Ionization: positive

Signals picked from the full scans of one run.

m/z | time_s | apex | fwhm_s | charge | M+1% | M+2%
195.927 | 1113 | 8.1e0 | 5 | - | - | -
111.027 | 1113 | 7.1e0 | 3 | - | - | -
157.039 | 1113 | 5.7e0 | 4 | - | - | -
117.938 | 1115 | 2.5e1 | 9 | - | - | -
116.947 | 1115 | 6.1e0 | 4 | - | - | -
135.946 | 1115 | 2.8e1 | 12 | - | - | -
352.911 | 1116 | 3.0e0 | 3 | - | - | -
118.948 | 1116 | 4.2e1 | 5 | - | - | -
112.963 | 1116 | 9.1e0 | 4 | - | - | -
176.968 | 1117 | 9.1e0 | 5 | - | - | -
102.091 | 1117 | 7.1e0 | 4 | - | - | -
138.964 | 1117 | 7.1e0 | 3 | - | - | -
109.962 | 1117 | 5.1e0 | 7 | - | - | -
423.784 | 1117 | 4.1e0 | 3 | - | - | -
338.834 | 1118 | 1.3e1 | 4 | - | - | -
110.973 | 1118 | 3.0e0 | 5 | - | - | -
609.685 | 1118 | 2.0e0 | 4 | - | - | -
258.885 | 1118 | 2.7e1 | 5 | - | - | -
182.989 | 1118 | 1.9e1 | 3 | - | - | -
473.769 | 1118 | 2.2e0 | 3 | - | - | -
245.870 | 1118 | 2.0e0 | 5 | - | - | -
117.937 | 1119 | 2.8e1 | 8 | - | - | -
138.993 | 1119 | 2.8e0 | 5 | - | - | -
107.957 | 1120 | 1.9e1 | 3 | - | - | -
164.107 | 1120 | 3.0e0 | 3 | - | - | -
157.036 | 1121 | 6.1e0 | 7 | - | - | -
100.924 | 1122 | 1.4e1 | 4 | - | - | -
257.880 | 1122 | 4.1e0 | 5 | - | - | -
186.964 | 1122 | 3.5e1 | 5 | - | - | -
363.792 | 1122 | 8.1e0 | 3 | - | - | -
139.967 | 1123 | 2.6e1 | 3 | - | - | -
142.967 | 1123 | 2.4e1 | 7 | - | - | -
408.773 | 1123 | 1.0e1 | 4 | - | - | -
258.890 | 1124 | 3.5e1 | 5 | - | - | -
112.964 | 1124 | 1.1e1 | 5 | - | - | -
102.098 | 1124 | 6.7e0 | 5 | - | - | -
113.968 | 1124 | 1.0e2 | 8 | - | - | -
118.948 | 1124 | 5.8e1 | 9 | - | - | -
210.920 | 1126 | 7.1e0 | 7 | - | - | -
338.839 | 1126 | 9.2e0 | 4 | - | - | -
252.877 | 1126 | 2.0e0 | 5 | - | - | -
137.982 | 1127 | 4.0e0 | 6 | - | - | -
294.901 | 1127 | 3.0e0 | 4 | - | - | -
408.795 | 1128 | 1.7e1 | 3 | - | - | -
135.949 | 1128 | 3.5e1 | 7 | - | - | -
293.838 | 1129 | 4.1e0 | 5 | - | - | -
117.933 | 1129 | 2.4e1 | 5 | - | - | -
101.965 | 1129 | 7.1e0 | 4 | - | - | -
101.056 | 1131 | 4.3e0 | 4 | - | - | -
163.091 | 1132 | 8.1e0 | 4 | - | - | -
113.965 | 1132 | 8.2e1 | 3 | - | - | -
117.937 | 1132 | 3.3e1 | 4 | - | - | -
140.990 | 1132 | 5.1e0 | 4 | - | - | -
163.952 | 1134 | 1.3e1 | 3 | - | - | -
186.962 | 1134 | 2.2e1 | 4 | - | - | -
142.967 | 1134 | 2.2e1 | 7 | - | - | -
112.959 | 1136 | 8.8e0 | 8 | - | - | -
159.972 | 1137 | 1.6e1 | 5 | - | - | -
133.951 | 1137 | 4.1e0 | 3 | - | - | -
137.068 | 1137 | 3.0e0 | 5 | - | - | -
303.938 | 1137 | 3.0e0 | 4 | - | - | -
161.973 | 1137 | 2.0e0 | 4 | - | - | -
304.838 | 1137 | 2.0e0 | 6 | - | - | -
158.966 | 1137 | 6.8e1 | 13 | - | - | -
117.936 | 1138 | 3.3e1 | 3 | - | - | -
111.026 | 1138 | 7.1e0 | 8 | - | - | -
116.947 | 1139 | 9.1e0 | 9 | - | - | -
101.972 | 1139 | 6.1e0 | 5 | - | - | -
149.045 | 1140 | 1.0e1 | 5 | - | - | -
182.988 | 1140 | 9.1e0 | 3 | - | - | -
143.963 | 1141 | 3.0e1 | 5 | - | - | -
112.965 | 1141 | 6.1e0 | 4 | - | - | -
118.944 | 1142 | 5.2e1 | 7 | - | - | -
130.971 | 1142 | 4.2e1 | 10 | - | - | -
114.077 | 1142 | 1.0e1 | 8 | - | - | -
146.941 | 1143 | 1.8e1 | 4 | - | - | -
118.948 | 1144 | 5.2e1 | 12 | - | - | -
149.959 | 1144 | 8.1e0 | 4 | - | - | -
237.951 | 1145 | 3.0e0 | 4 | - | - | -
100.931 | 1145 | 1.3e1 | 8 | - | - | -
156.974 | 1145 | 4.1e0 | 3 | - | - | -
139.959 | 1146 | 1.2e1 | 4 | - | - | -
126.955 | 1146 | 5.1e0 | 5 | - | - | -
163.947 | 1147 | 2.1e1 | 7 | - | - | -
135.947 | 1147 | 3.5e1 | 5 | - | - | -
105.967 | 1147 | 6.1e0 | 5 | - | - | -
178.999 | 1148 | 2.0e0 | 5 | - | - | -
151.947 | 1148 | 6.1e0 | 4 | - | - | -
111.032 | 1149 | 1.0e1 | 4 | - | - | -
155.001 | 1149 | 4.1e0 | 4 | - | - | -
117.938 | 1150 | 3.5e1 | 11 | - | - | -
291.871 | 1150 | 3.0e0 | 4 | - | - | -
128.954 | 1151 | 2.9e1 | 5 | - | - | -
139.032 | 1151 | 1.0e1 | 6 | - | - | -
185.967 | 1151 | 3.0e0 | 4 | - | - | -
420.746 | 1151 | 3.0e0 | 3 | - | - | -
135.951 | 1152 | 3.7e1 | 13 | 1 | 14 | -
102.088 | 1152 | 6.1e0 | 9 | - | - | -
128.033 | 1152 | 4.1e0 | 5 | - | - | -
139.967 | 1153 | 1.2e1 | 4 | - | - | -
101.977 | 1153 | 5.1e0 | 4 | - | - | -
171.150 | 1153 | 4.1e0 | 7 | - | - | -
146.940 | 1153 | 1.6e1 | 5 | - | - | -
140.999 | 1154 | 6.1e0 | 3 | - | - | -
115.969 | 1154 | 4.1e0 | 4 | - | - | -
107.956 | 1154 | 2.5e1 | 7 | - | - | -
102.093 | 1154 | 6.1e0 | 3 | - | - | -
111.967 | 1155 | 6.1e0 | 5 | - | - | -
128.958 | 1155 | 3.7e1 | 6 | - | - | -
130.971 | 1155 | 3.5e1 | 7 | - | - | -
102.947 | 1155 | 2.0e0 | 5 | - | - | -
193.922 | 1156 | 1.2e1 | 3 | - | - | -
142.960 | 1156 | 1.3e1 | 3 | - | - | -
149.046 | 1156 | 1.1e1 | 4 | - | - | -
149.950 | 1157 | 1.2e1 | 6 | - | - | -
246.877 | 1157 | 7.1e0 | 4 | - | - | -
101.045 | 1158 | 7.1e0 | 5 | - | - | -
163.945 | 1159 | 1.9e1 | 5 | - | - | -
128.953 | 1160 | 3.8e1 | 5 | - | - | -
101.964 | 1160 | 5.1e0 | 4 | - | - | -
163.940 | 1160 | 1.9e1 | 5 | - | - | -
117.940 | 1161 | 3.6e1 | 4 | - | - | -
139.968 | 1161 | 1.6e1 | 3 | - | - | -
140.967 | 1161 | 4.1e0 | 4 | - | - | -
157.044 | 1162 | 7.1e0 | 5 | - | - | -
234.878 | 1162 | 3.0e0 | 4 | - | - | -
143.966 | 1163 | 2.2e1 | 5 | - | - | -
115.958 | 1163 | 5.6e0 | 5 | - | - | -
135.949 | 1163 | 3.4e1 | 4 | - | - | -
131.934 | 1163 | 6.1e0 | 6 | - | - | -
177.985 | 1163 | 2.0e0 | 3 | - | - | -
163.960 | 1164 | 1.2e1 | 3 | - | - | -
137.979 | 1164 | 6.1e0 | 3 | - | - | -
117.936 | 1165 | 3.6e1 | 8 | - | - | -
193.942 | 1165 | 7.1e0 | 4 | - | - | -
158.970 | 1166 | 6.1e1 | 10 | - | - | -
130.973 | 1168 | 2.6e1 | 3 | - | - | -
281.070 | 1168 | 4.1e0 | 3 | - | - | -
